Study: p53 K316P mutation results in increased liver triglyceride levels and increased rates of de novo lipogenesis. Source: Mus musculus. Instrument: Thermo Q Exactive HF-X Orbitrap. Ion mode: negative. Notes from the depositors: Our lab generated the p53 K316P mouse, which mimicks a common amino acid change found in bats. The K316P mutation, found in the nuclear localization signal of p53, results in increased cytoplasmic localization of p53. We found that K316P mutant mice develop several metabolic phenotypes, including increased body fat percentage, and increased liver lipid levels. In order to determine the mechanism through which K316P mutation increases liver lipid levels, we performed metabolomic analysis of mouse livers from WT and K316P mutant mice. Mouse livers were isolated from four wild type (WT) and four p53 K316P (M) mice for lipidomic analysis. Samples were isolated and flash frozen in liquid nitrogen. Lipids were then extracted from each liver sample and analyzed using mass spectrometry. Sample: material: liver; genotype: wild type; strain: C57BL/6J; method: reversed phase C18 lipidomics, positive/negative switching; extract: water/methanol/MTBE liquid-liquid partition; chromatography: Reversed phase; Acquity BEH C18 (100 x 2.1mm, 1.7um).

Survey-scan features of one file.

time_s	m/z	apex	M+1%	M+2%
758	350.1259	1.7e5	-	-
758	747.6313	1.5e5	-	-
758	680.0367	1.3e5	-	-
758	838.5608	1.3e5	-	-
758	432.9918	1.1e5	-	-
758	401.0225	1.0e5	-	-
758	283.2647	1.0e5	-	-
758	380.9973	9.5e4	-	-
758	365.1643	9.0e4	-	-
758	297.2439	9.0e4	-	-
759	941.6959	6.7e5	45	-
759	1035.7656	3.1e5	64	-
759	1009.6848	1.5e5	-	-
759	445.0104	1.4e5	-	-
759	379.0005	1.4e5	-	-
759	401.0041	1.4e5	-	-
759	485.0239	1.0e5	-	-
759	315.0070	8.2e4	-	-
760	832.5127	1.9e5	-	-
760	323.0135	1.4e5	-	-
760	305.0028	1.4e5	-	-
760	300.9914	1.2e5	-	-
760	439.0011	1.2e5	-	-
760	454.0369	1.2e5	-	-
760	308.9976	1.0e5	-	-
760	508.9853	1.0e5	-	-
760	296.9972	1.0e5	-	-
760	319.0003	9.2e4	-	-
760	377.0047	8.5e4	-	-
760	449.0040	8.2e4	-	-
762	779.5380	7.6e5	63	-
762	759.4801	5.4e5	42	51
762	769.5108	4.7e5	47	-
762	378.3746	4.6e5	-	-
762	863.5281	4.4e5	-	-
762	900.7709	3.3e5	-	-
762	724.6472	2.4e5	-	-
762	1466.9751	2.0e5	-	-
762	411.0074	1.5e5	-	-
762	467.0136	1.3e5	-	-
762	360.9911	1.2e5	-	-
762	878.5938	1.1e5	-	-
762	420.9917	1.1e5	-	-
762	290.9868	1.0e5	-	-
762	348.9912	8.9e4	-	-
762	406.9946	8.5e4	-	-
762	601.0312	8.2e4	-	-
763	784.6242	1.8e5	-	-
763	383.0136	1.3e5	-	-
763	463.0008	1.1e5	-	-
763	497.0237	9.2e4	-	-
763	345.0161	7.6e4	-	-
765	664.6261	6.5e5	50	-
765	870.7050	4.3e5	73	-
765	824.6998	3.6e5	81	-
765	732.6306	2.7e5	-	-
765	700.6021	2.3e5	-	-
765	452.0370	1.4e5	-	-
765	372.9911	1.0e5	-	-
765	454.9952	9.4e4	-	-
765	347.0130	9.0e4	-	-
765	353.0037	8.6e4	-	-
765	260.9963	6.9e4	-	-
765	461.0236	6.7e4	-	-
766	890.6880	9.5e5	54	-
766	1004.7711	9.0e5	75	-
766	1030.7858	4.8e5	70	-
766	916.7031	4.6e5	53	-
766	830.6649	3.1e5	-	-
766	248.9605	1.4e5	-	-
766	330.9819	6.8e4	-	-
767	1085.7813	2.7e5	62	-
767	786.6402	1.8e5	-	-
767	862.5253	9.5e4	-	-
769	863.5924	1.5e5	-	-
769	858.6802	1.1e5	-	-
769	507.0072	9.5e4	-	-
769	483.0460	8.8e4	-	-
769	1229.8352	8.5e4	-	-
770	1135.7554	1.5e5	-	-
770	1463.9590	1.4e5	-	-
770	464.9985	1.2e5	-	-
770	395.0133	8.6e4	-	-
770	384.9914	7.0e4	-	-
771	1494.9531	3.9e5	-	-
771	1012.7754	3.6e5	-	-
771	742.6527	1.3e5	-	-
771	396.9914	1.3e5	-	-
771	292.9842	1.0e5	-	-
771	327.0061	1.0e5	-	-
771	499.0207	9.4e4	-	-
771	331.0214	9.4e4	-	-
773	827.7032	9.1e5	61	-
773	736.6836	7.9e5	46	-
773	636.6314	5.9e5	-	-
773	680.6570	4.7e5	37	-
773	683.6399	4.0e5	-	-
773	726.6632	3.0e5	-	-
773	779.6016	2.0e5	-	-
773	313.0482	1.5e5	-	-
